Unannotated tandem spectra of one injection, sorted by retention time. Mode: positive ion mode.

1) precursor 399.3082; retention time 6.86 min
|m/z (Th)|norm. int.|
|---|---|
|101.0235|28|
|107.0766|32|
|127.1506|34|
|136.9183|28|
|143.1185|30|
|203.1427|30|
|211.1482|31|
|245.0755|30|
|271.2104|31|
|292.0475|33|
|310.3127|37|
|311.2924|108|
|312.3022|53|
|329.2656|32|
|332.8795|28|
|357.1403|32|
|379.2564|28|
|384.0190|33|
|389.4474|28|
|397.1995|130|
|397.2869|43|
|399.3078|999|

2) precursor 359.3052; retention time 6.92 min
|m/z (Th)|norm. int.|
|---|---|
|85.0659|188|
|91.0533|629|
|91.0697|198|
|95.0882|182|
|107.0807|185|
|111.1174|204|
|112.1120|198|
|119.0847|571|
|123.1210|182|
|133.1034|198|
|149.1326|294|
|161.1359|195|
|173.1307|201|
|215.1694|185|
|243.2033|255|
|257.9229|185|
|268.3027|999|
|269.3029|195|
|299.2708|364|
|341.3308|188|
|357.3244|188|
|359.3069|974|

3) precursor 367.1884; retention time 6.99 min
|m/z (Th)|norm. int.|
|---|---|
|87.0433|464|
|126.0555|485|
|140.0071|314|
|142.9384|999|
|144.9314|364|
|223.1328|357|
|230.1434|371|
|266.1638|321|
|289.0724|264|
|322.3184|285|
|324.2722|350|
|326.2031|414|
|326.3110|278|
|328.2263|414|
|334.7157|335|
|335.1928|364|
|336.2467|314|
|343.6994|400|
|365.1347|657|
|365.1886|271|
|365.2550|421|
|367.1895|842|

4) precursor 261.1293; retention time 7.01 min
|m/z (Th)|norm. int.|
|---|---|
|109.1022|82|
|147.1174|167|
|177.1260|150|
|183.0415|131|
|203.1340|112|
|220.1343|194|
|240.1003|115|
|250.9298|172|
|261.1304|999|

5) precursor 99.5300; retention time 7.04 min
|m/z (Th)|norm. int.|
|---|---|
|75.7072|301|
|89.0019|234|
|90.5065|273|
|90.5267|230|
|91.1476|74|
|97.0114|219|
|97.6751|23|
|99.5324|999|

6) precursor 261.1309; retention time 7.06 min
|m/z (Th)|norm. int.|
|---|---|
|109.0628|36|
|159.1207|118|
|174.9872|79|
|205.0590|94|
|222.1888|103|
|241.1316|82|
|242.1494|39|
|259.1711|43|
|261.1306|999|

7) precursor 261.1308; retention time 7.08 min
|m/z (Th)|norm. int.|
|---|---|
|77.0674|138|
|113.1299|160|
|159.1230|160|
|161.1908|154|
|219.1667|121|
|219.2050|135|
|230.1311|138|
|237.0845|109|
|261.1325|999|

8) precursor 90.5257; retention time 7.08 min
|m/z (Th)|norm. int.|
|---|---|
|79.0173|999|
|88.0207|369|

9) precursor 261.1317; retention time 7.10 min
|m/z (Th)|norm. int.|
|---|---|
|109.0979|183|
|143.0492|194|
|203.1338|97|
|223.0046|40|
|227.2717|40|
|230.0253|81|
|261.1308|999|

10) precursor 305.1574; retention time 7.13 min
|m/z (Th)|norm. int.|
|---|---|
|169.0413|104|
|183.0657|152|
|241.0727|123|
|242.1121|142|
|255.1847|150|
|283.1342|179|
|289.1636|91|
|305.1595|999|

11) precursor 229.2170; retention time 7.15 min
|m/z (Th)|norm. int.|
|---|---|
|89.0593|209|
|90.0621|101|
|93.0710|70|
|103.0735|130|
|108.0901|83|
|109.1017|76|
|111.0776|66|
|117.0927|161|
|131.1013|81|
|135.1153|135|
|143.9960|101|
|145.1207|75|
|149.1278|76|
|163.1347|70|
|163.9415|83|
|181.1616|70|
|184.1093|97|
|186.9677|123|
|191.1839|79|
|192.1865|91|
|212.1528|83|
|229.2192|999|

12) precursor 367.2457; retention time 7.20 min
|m/z (Th)|norm. int.|
|---|---|
|115.1136|267|
|156.0104|342|
|157.0363|239|
|158.9926|220|
|169.0284|281|
|170.9902|192|
|179.1768|183|
|185.0476|206|
|189.0049|230|
|191.1891|263|
|249.1110|305|
|253.1162|197|
|271.0694|249|
|292.2992|174|
|305.1389|197|
|314.6822|202|
|327.1923|220|
|328.1650|164|
|340.2215|211|
|365.1371|178|
|365.2670|666|
|367.2457|999|

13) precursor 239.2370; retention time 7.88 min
|m/z (Th)|norm. int.|
|---|---|
|81.0677|718|
|83.0859|268|
|84.9045|295|
|85.1000|939|
|95.0821|899|
|97.0996|496|
|99.1143|409|
|109.1019|999|
|111.1175|416|
|113.1321|295|
|123.1165|718|
|125.0943|335|
|125.1366|309|
|137.1359|724|
|151.1689|490|
|152.1100|282|
|165.1670|275|
|169.1889|329|
|181.1534|248|
|181.1573|228|
|181.1678|342|
|239.2408|925|

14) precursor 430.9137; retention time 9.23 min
|m/z (Th)|norm. int.|
|---|---|
|90.9753|133|
|95.0842|113|
|129.9846|96|
|151.1026|90|
|157.0983|111|
|158.9643|388|
|159.9675|86|
|176.1101|70|
|182.8958|42|
|208.8895|119|
|226.9521|999|
|228.9524|105|
|229.0332|64|
|294.9420|115|
|297.9810|113|
|347.2127|88|
|362.9247|211|
|362.9626|80|
|388.3594|62|
|415.2068|60|
|429.3187|281|
|430.9127|109|

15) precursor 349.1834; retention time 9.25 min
|m/z (Th)|norm. int.|
|---|---|
|111.1214|55|
|231.1100|42|
|239.1602|6|
|265.2580|55|
|276.1449|44|
|281.1807|56|
|284.1157|43|
|304.2557|52|
|307.2589|34|
|321.3143|85|
|349.1835|999|

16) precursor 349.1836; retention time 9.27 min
|m/z (Th)|norm. int.|
|---|---|
|109.1021|52|
|150.1257|44|
|197.1315|69|
|215.0700|46|
|218.2013|35|
|221.2546|63|
|238.9266|43|
|250.0130|40|
|263.2460|31|
|290.2201|6|
|304.2560|23|
|306.2449|23|
|321.3182|13|
|322.3429|53|
|333.3148|28|
|346.1420|9|
|347.2796|55|
|349.1830|999|

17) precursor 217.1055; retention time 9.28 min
|m/z (Th)|norm. int.|
|---|---|
|80.9465|102|
|90.9795|196|
|107.1259|22|
|158.9648|50|
|215.1575|54|
|217.1048|999|

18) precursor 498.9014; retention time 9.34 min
|m/z (Th)|norm. int.|
|---|---|
|90.9751|479|
|109.0963|131|
|158.9669|269|
|176.9756|87|
|223.2166|96|
|226.9529|999|
|228.9530|90|
|255.9140|87|
|286.2714|114|
|294.9307|120|
|296.9354|81|
|297.9617|85|
|362.9281|334|
|429.3297|90|
|431.9232|72|
|432.3535|77|
|443.3221|94|
|455.3192|98|
|475.3847|127|
|495.5280|111|
|496.3080|116|
|497.3206|94|

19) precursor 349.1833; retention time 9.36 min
|m/z (Th)|norm. int.|
|---|---|
|91.0281|5|
|123.1190|36|
|150.1294|44|
|209.1894|29|
|275.2669|54|
|302.2502|30|
|303.2961|43|
|304.1076|36|
|304.2655|54|
|325.6933|29|
|333.3122|23|
|344.6820|14|
|345.2475|43|
|347.1694|43|
|349.1848|999|

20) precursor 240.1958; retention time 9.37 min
|m/z (Th)|norm. int.|
|---|---|
|111.1177|120|
|125.0937|170|
|128.1040|105|
|152.0980|28|
|153.1601|70|
|154.1667|144|
|163.1503|102|
|163.8883|41|
|174.0147|100|
|181.1592|79|
|182.1624|76|
|240.1978|999|

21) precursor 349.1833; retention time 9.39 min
|m/z (Th)|norm. int.|
|---|---|
|95.0825|55|
|143.1210|57|
|161.2036|11|
|191.1892|38|
|195.2141|60|
|217.0039|34|
|232.0526|30|
|281.9068|32|
|285.3456|21|
|294.2693|41|
|302.2673|48|
|321.3046|69|
|322.1149|37|
|341.8609|46|
|346.1575|78|
|346.8762|26|
|347.3248|42|
|349.1859|999|

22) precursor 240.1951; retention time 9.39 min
|m/z (Th)|norm. int.|
|---|---|
|90.9748|80|
|125.0966|150|
|126.9756|133|
|152.1027|145|
|158.9626|186|
|181.9823|39|
|182.1622|116|
|202.8932|118|
|240.1957|999|

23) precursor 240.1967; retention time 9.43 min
|m/z (Th)|norm. int.|
|---|---|
|90.9748|117|
|111.0776|74|
|126.0979|69|
|181.1523|78|
|182.1594|76|
|182.8880|102|
|218.9312|23|
|240.1960|999|

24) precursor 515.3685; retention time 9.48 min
|m/z (Th)|norm. int.|
|---|---|
|117.1063|33|
|145.9567|33|
|150.1240|42|
|158.9617|71|
|226.9475|48|
|242.9250|34|
|287.1662|107|
|289.1763|67|
|306.3195|46|
|349.1753|48|
|373.2078|40|
|375.1720|36|
|381.3049|37|
|406.3233|33|
|426.3456|42|
|446.8746|35|
|447.9017|37|
|449.6767|35|
|480.3316|63|
|512.4385|44|
|513.3716|39|
|515.3700|999|

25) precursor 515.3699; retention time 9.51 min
|m/z (Th)|norm. int.|
|---|---|
|106.9532|102|
|135.0109|114|
|205.0850|107|
|226.9514|85|
|252.8792|94|
|287.1646|245|
|311.0042|69|
|347.3141|87|
|350.2578|94|
|354.9065|85|
|355.1165|85|
|362.9449|100|
|366.9255|78|
|377.9868|104|
|378.8075|84|
|426.9286|80|
|430.9146|89|
|460.1902|73|
|502.2888|73|
|513.3976|113|
|513.6097|80|
|515.3674|999|

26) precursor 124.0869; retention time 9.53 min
|m/z (Th)|norm. int.|
|---|---|
|105.9530|958|
|121.9491|201|
|124.0869|999|

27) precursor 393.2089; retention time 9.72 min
|m/z (Th)|norm. int.|
|---|---|
|120.9905|98|
|129.9848|153|
|171.1230|67|
|217.0801|12|
|226.9499|165|
|255.9230|125|
|257.9295|123|
|286.0284|51|
|314.1600|18|
|325.2370|51|
|333.1882|110|
|348.2043|137|
|349.2338|88|
|353.0638|82|
|362.9293|82|
|391.1912|174|
|393.2090|999|

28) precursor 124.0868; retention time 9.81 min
|m/z (Th)|norm. int.|
|---|---|
|82.0263|130|
|89.9375|53|
|105.9516|452|
|107.0354|39|
|124.0873|999|

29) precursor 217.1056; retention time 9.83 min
|m/z (Th)|norm. int.|
|---|---|
|80.9480|125|
|82.9421|102|
|90.9765|188|
|147.1223|84|
|217.1050|999|

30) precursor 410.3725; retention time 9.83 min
|m/z (Th)|norm. int.|
|---|---|
|90.9782|115|
|96.0904|119|
|111.1239|105|
|170.1507|101|
|212.2023|193|
|236.2062|135|
|237.2381|121|
|304.3087|105|
|333.3083|165|
|338.3400|177|
|348.3236|101|
|350.3431|197|
|352.8770|95|
|358.3123|113|
|367.3550|95|
|368.3845|127|
|372.1664|101|
|376.3223|399|
|393.3440|210|
|394.3527|123|
|408.3458|115|
|410.3741|999|

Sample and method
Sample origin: Homo sapiens
Instrument: maXis
This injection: extract: ethanol-water (1:1); material: phone surface swab; method: maXis Impact, ESI positive; time: 4 months after first collection (Time2)
Title: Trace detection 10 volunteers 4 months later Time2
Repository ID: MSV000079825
